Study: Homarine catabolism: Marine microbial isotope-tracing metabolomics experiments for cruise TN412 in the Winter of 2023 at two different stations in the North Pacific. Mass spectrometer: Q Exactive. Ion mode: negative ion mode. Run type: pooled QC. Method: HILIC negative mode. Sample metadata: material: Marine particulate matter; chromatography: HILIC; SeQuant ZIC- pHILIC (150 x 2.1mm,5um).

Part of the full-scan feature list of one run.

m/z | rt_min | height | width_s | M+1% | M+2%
178.036 | 11.67 | 1.8e5 | 10 | - | -
101.023 | 11.67 | 9.4e4 | 49 | - | -
171.006 | 11.67 | 8.0e4 | 12 | - | -
209.934 | 11.67 | 4.8e4 | 10 | - | -
179.055 | 11.67 | 4.5e4 | 9 | - | -
113.023 | 11.67 | 4.5e4 | 25 | - | -
134.972 | 11.68 | 1.8e5 | 17 | - | -
165.040 | 11.68 | 1.8e5 | 11 | - | -
406.903 | 11.68 | 7.2e4 | 42 | - | -
195.939 | 11.68 | 4.6e4 | 11 | - | -
234.932 | 11.70 | 1.1e5 | 14 | - | -
141.001 | 11.70 | 1.0e5 | 52 | - | -
288.909 | 11.70 | 9.9e4 | 13 | - | -
233.924 | 11.70 | 7.5e4 | 12 | - | -
96.984 | 11.70 | 7.1e4 | 16 | - | -
234.921 | 11.70 | 6.8e4 | 11 | - | -
322.886 | 11.70 | 6.3e4 | 21 | - | -
284.268 | 11.70 | 5.8e4 | 50 | - | -
143.034 | 11.70 | 3.7e4 | 10 | - | -
99.008 | 11.70 | 2.5e4 | 7 | - | -
210.931 | 11.71 | 1.7e5 | 11 | - | -
61.036 | 11.71 | 1.0e5 | 12 | - | -
150.937 | 11.71 | 5.2e4 | 8 | - | -
200.944 | 11.71 | 3.0e4 | 12 | - | -
286.912 | 11.73 | 1.7e5 | 10 | - | -
156.954 | 11.73 | 1.3e5 | 16 | - | -
78.966 | 11.73 | 7.6e4 | 22 | - | -
170.996 | 11.73 | 7.2e4 | 25 | - | -
313.931 | 11.73 | 6.3e4 | 9 | - | -
167.057 | 11.73 | 4.7e4 | 77 | - | -
146.024 | 11.73 | 4.4e4 | 68 | - | -
155.946 | 11.74 | 1.7e5 | 11 | - | -
310.902 | 11.74 | 1.4e5 | 9 | - | -
61.017 | 11.74 | 1.1e5 | 9 | - | -
292.892 | 11.74 | 9.9e4 | 11 | - | -
77.968 | 11.74 | 8.0e4 | 17 | - | -
300.904 | 11.74 | 6.8e4 | 19 | - | -
79.956 | 11.74 | 5.8e4 | 20 | - | -
216.921 | 11.74 | 5.1e4 | 17 | - | -
126.002 | 11.74 | 4.9e4 | 9 | - | -
194.906 | 11.74 | 4.5e4 | 26 | - | -
176.929 | 11.76 | 4.0e4 | 9 | - | -
187.061 | 11.78 | 3.5e4 | 10 | - | -
235.953 | 11.79 | 8.6e4 | 17 | - | -
138.019 | 11.79 | 6.7e4 | 59 | - | -
163.061 | 11.79 | 6.2e4 | 6 | - | -
168.024 | 11.81 | 5.4e4 | 8 | - | -
130.027 | 11.81 | 5.2e4 | 10 | - | -
249.970 | 11.82 | 2.0e5 | 4 | - | -
288.888 | 11.82 | 1.6e5 | 7 | - | -
127.025 | 11.84 | 3.0e4 | 11 | - | -
273.990 | 11.85 | 4.2e4 | 9 | - | -
212.877 | 11.85 | 4.0e4 | 38 | - | -
159.066 | 11.87 | 6.0e4 | 11 | - | -
204.913 | 11.87 | 5.2e4 | 11 | - | -
140.965 | 11.87 | 4.2e4 | 11 | - | -
339.961 | 11.87 | 4.0e4 | 6 | - | -
135.970 | 11.87 | 2.7e4 | 9 | - | -
114.935 | 11.87 | 2.5e4 | 8 | - | -
211.037 | 11.88 | 7.7e4 | 9 | - | -
312.011 | 11.88 | 4.6e4 | 5 | - | -
157.011 | 11.88 | 3.9e4 | 42 | - | -
143.107 | 11.90 | 1.3e5 | 19 | - | -
246.930 | 11.90 | 4.3e4 | 9 | - | -
228.070 | 11.90 | 3.5e4 | 9 | - | -
138.032 | 11.92 | 4.5e4 | 7 | - | -
123.999 | 11.92 | 2.9e4 | 12 | - | -
83.024 | 11.93 | 2.1e5 | 9 | - | -
109.040 | 11.93 | 1.9e5 | 6 | - | -
145.050 | 11.93 | 8.2e4 | 13 | - | -
92.024 | 11.93 | 6.5e4 | 6 | - | -
120.056 | 11.93 | 5.0e4 | 9 | - | -
103.039 | 11.93 | 3.4e4 | 9 | - | -
168.049 | 11.93 | 3.2e4 | 8 | - | -
151.039 | 11.95 | 4.3e4 | 80 | - | -
272.019 | 11.95 | 3.1e4 | 5 | - | -
101.060 | 11.96 | 1.8e5 | 182 | - | -
121.051 | 11.96 | 3.2e4 | 7 | - | -
195.051 | 12.00 | 1.2e5 | 12 | - | -
273.009 | 12.00 | 4.6e4 | 15 | - | -
207.036 | 12.01 | 7.3e4 | 13 | - | -
395.019 | 12.01 | 6.6e4 | 14 | - | -
167.043 | 12.03 | 1.4e5 | 13 | - | -
311.036 | 12.03 | 1.2e5 | 12 | - | -
276.103 | 12.03 | 1.2e5 | 10 | - | -
329.047 | 12.03 | 7.7e4 | 12 | - | -
417.001 | 12.03 | 7.0e4 | 15 | - | -
128.034 | 12.03 | 5.8e4 | 11 | - | -
351.029 | 12.03 | 5.4e4 | 13 | - | -
191.056 | 12.03 | 4.3e4 | 7 | - | -
150.078 | 12.03 | 3.2e4 | 4 | - | -
280.104 | 12.03 | 3.2e4 | 10 | - | -
157.086 | 12.04 | 3.4e4 | 8 | - | -
275.100 | 12.06 | 3.8e4 | 7 | - | -
127.050 | 12.07 | 5.2e4 | 8 | - | -
83.024 | 12.09 | 1.9e5 | 4 | - | -
91.029 | 12.09 | 1.5e5 | 6 | - | -
132.056 | 12.09 | 1.3e5 | 4 | - | -
65.013 | 12.09 | 9.0e4 | 34 | - | -
86.024 | 12.09 | 5.3e4 | 40 | - | -
146.058 | 12.10 | 5.3e4 | 11 | - | -
143.070 | 12.10 | 4.4e4 | 41 | - | -
500.983 | 12.10 | 3.3e4 | 10 | - | -
148.025 | 12.10 | 2.9e4 | 18 | - | -
212.877 | 12.12 | 3.9e4 | 17 | - | -
61.115 | 12.13 | 2.0e5 | 17 | - | -
206.046 | 12.15 | 4.3e4 | 25 | - | -
131.045 | 12.17 | 1.0e5 | 9 | - | -
404.105 | 12.17 | 4.4e4 | 11 | - | -
283.629 | 12.17 | 4.3e4 | 36 | - | -
339.904 | 12.18 | 4.4e4 | 27 | - | -
228.070 | 12.18 | 3.9e4 | 9 | - | -
235.121 | 12.20 | 5.5e4 | 51 | - | -
283.264 | 12.21 | 2.1e5 | 144 | - | -
363.091 | 12.21 | 1.6e5 | 11 | - | -
129.055 | 12.21 | 7.7e4 | 30 | - | -
204.913 | 12.21 | 6.9e4 | 11 | - | -
377.086 | 12.21 | 6.0e4 | 8 | - | -
96.008 | 12.21 | 3.5e4 | 21 | - | -
469.055 | 12.21 | 3.1e4 | 8 | - | -
99.044 | 12.21 | 3.0e4 | 19 | - | -
96.987 | 12.21 | 2.5e4 | 6 | - | -
173.045 | 12.23 | 9.1e4 | 15 | - | -
385.073 | 12.23 | 7.1e4 | 11 | - | -
491.038 | 12.23 | 4.3e4 | 9 | - | -
219.051 | 12.24 | 9.5e4 | 10 | - | -
300.905 | 12.24 | 4.0e4 | 18 | - | -
322.886 | 12.24 | 3.2e4 | 6 | - | -
141.000 | 12.26 | 8.6e4 | 4 | - | -
61.027 | 12.26 | 8.0e4 | 25 | - | -
146.965 | 12.26 | 7.7e4 | 21 | - | -
132.056 | 12.26 | 7.4e4 | 14 | - | -
163.062 | 12.26 | 3.0e4 | 7 | - | -
350.870 | 12.26 | 2.9e4 | 14 | - | -
127.039 | 12.26 | 2.4e4 | 6 | - | -
96.959 | 12.27 | 2.6e4 | 7 | - | -
107.035 | 12.29 | 1.4e5 | 9 | - | -
346.056 | 12.29 | 8.7e4 | 12 | - | -
92.024 | 12.29 | 5.1e4 | 9 | - | -
95.024 | 12.29 | 4.4e4 | 12 | - | -
246.930 | 12.29 | 4.2e4 | 28 | - | -
82.040 | 12.29 | 2.7e4 | 8 | - | -
101.980 | 12.32 | 3.2e4 | 16 | - | -
155.946 | 12.34 | 2.5e4 | 7 | - | -
168.049 | 12.35 | 3.1e4 | 11 | - | -
234.932 | 12.37 | 4.2e4 | 26 | - | -
115.003 | 12.38 | 3.8e4 | 11 | - | -
214.081 | 12.40 | 1.5e5 | 14 | - | -
175.061 | 12.40 | 3.9e4 | 10 | - | -
196.935 | 12.40 | 3.1e4 | 20 | - | -
288.887 | 12.40 | 2.7e4 | 7 | - | -
334.897 | 12.41 | 1.2e5 | 27 | - | -
294.904 | 12.43 | 1.8e5 | 28 | - | -
180.958 | 12.43 | 7.5e4 | 32 | - | -
400.868 | 12.43 | 6.8e4 | 26 | - | -
312.012 | 12.43 | 4.8e4 | 24 | - | -
272.019 | 12.43 | 4.3e4 | 22 | - | -
140.965 | 12.43 | 4.3e4 | 40 | - | -
434.843 | 12.43 | 3.3e4 | 18 | - | -
72.992 | 12.43 | 3.2e4 | 16 | - | -
96.984 | 12.43 | 2.9e4 | 7 | - | -
262.907 | 12.45 | 1.1e5 | 31 | - | -
195.051 | 12.45 | 7.9e4 | 15 | - | -
180.926 | 12.45 | 3.2e4 | 10 | - | -
268.925 | 12.46 | 5.8e4 | 28 | - | -
314.886 | 12.46 | 4.5e4 | 11 | - | -
124.048 | 12.46 | 2.5e4 | 16 | - | -
222.915 | 12.48 | 1.7e5 | 31 | - | -
212.132 | 12.48 | 4.7e4 | 8 | - | -
206.046 | 12.48 | 4.3e4 | 19 | - | -
157.011 | 12.48 | 3.3e4 | 12 | - | -
271.974 | 12.49 | 4.5e4 | 8 | - | -
144.027 | 12.49 | 4.3e4 | 9 | - | -
337.946 | 12.49 | 3.3e4 | 8 | - | -
165.040 | 12.49 | 3.2e4 | 14 | - | -
156.942 | 12.51 | 1.7e5 | 37 | - | -
244.906 | 12.51 | 4.4e4 | 28 | - | -
328.925 | 12.51 | 4.0e4 | 49 | - | -
72.008 | 12.51 | 3.8e4 | 7 | - | -
250.948 | 12.51 | 3.0e4 | 8 | - | -
74.024 | 12.52 | 8.3e4 | 11 | - | -
328.879 | 12.52 | 7.4e4 | 30 | - | -
148.025 | 12.52 | 2.2e4 | 8 | - | -
231.982 | 12.54 | 4.7e4 | 8 | - | -
61.017 | 12.55 | 7.7e4 | 22 | - | -
188.056 | 12.55 | 6.3e4 | 8 | - | -
228.070 | 12.55 | 3.8e4 | 17 | - | -
189.013 | 12.55 | 3.5e4 | 10 | - | -
78.958 | 12.55 | 3.0e4 | 5 | - | -
145.050 | 12.57 | 1.1e5 | 12 | - | -
174.954 | 12.57 | 2.8e4 | 8 | - | -
170.027 | 12.57 | 2.4e4 | 8 | - | -
236.030 | 12.59 | 3.7e4 | 5 | - | -
214.048 | 12.60 | 1.6e5 | 10 | - | -
174.889 | 12.60 | 5.0e4 | 9 | - | -
239.140 | 12.60 | 3.2e4 | 7 | - | -
307.968 | 12.63 | 4.4e4 | 17 | - | -
226.923 | 12.63 | 3.6e4 | 14 | - | -
150.052 | 12.66 | 7.2e4 | 5 | - | -
148.050 | 12.66 | 6.7e4 | 12 | - | -
